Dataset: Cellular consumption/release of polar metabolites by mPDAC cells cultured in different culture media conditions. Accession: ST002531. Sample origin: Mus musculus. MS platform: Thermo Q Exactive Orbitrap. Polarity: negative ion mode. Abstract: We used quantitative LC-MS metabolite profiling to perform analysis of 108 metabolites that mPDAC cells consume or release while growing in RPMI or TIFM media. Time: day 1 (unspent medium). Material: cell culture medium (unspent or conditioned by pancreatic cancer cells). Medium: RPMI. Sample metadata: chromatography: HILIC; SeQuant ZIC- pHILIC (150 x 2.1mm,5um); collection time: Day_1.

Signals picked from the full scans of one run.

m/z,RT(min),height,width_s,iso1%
423.940,9.73,4.6e4,27,-
287.088,9.73,4.6e4,7,-
312.354,9.73,3.8e4,20,-
124.002,9.73,3.7e4,18,-
167.041,9.73,3.6e4,8,-
463.888,9.73,3.4e4,21,-
227.528,9.73,3.0e4,12,-
271.399,9.73,2.9e4,9,-
172.063,9.73,2.7e4,12,-
93.007,9.73,2.6e4,15,-
347.110,9.75,1.7e5,8,-
179.050,9.75,1.5e5,18,-
75.009,9.75,1.3e5,31,-
535.159,9.75,8.5e4,9,-
89.022,9.75,8.3e4,7,-
203.022,9.75,7.1e4,8,-
362.010,9.75,6.0e4,20,-
638.226,9.75,5.4e4,11,-
159.614,9.75,5.2e4,31,-
350.362,9.75,4.9e4,14,-
115.004,9.75,4.8e4,7,-
329.089,9.75,4.4e4,15,-
113.021,9.75,4.2e4,11,-
469.739,9.75,4.1e4,18,-
130.846,9.75,3.4e4,35,-
188.419,9.75,3.3e4,9,-
176.458,9.75,3.2e4,29,-
271.320,9.75,3.2e4,26,-
436.953,9.75,3.0e4,20,-
71.501,9.75,2.2e4,16,-
555.159,9.77,8.4e4,12,-
248.074,9.77,5.4e4,18,-
159.497,9.77,4.9e4,18,-
554.162,9.77,4.7e4,9,-
189.078,9.77,3.7e4,53,-
121.884,9.77,2.6e4,27,-
372.132,9.78,1.1e5,23,-
159.552,9.78,8.5e4,21,-
72.018,9.78,7.4e4,28,-
282.067,9.78,7.1e4,15,-
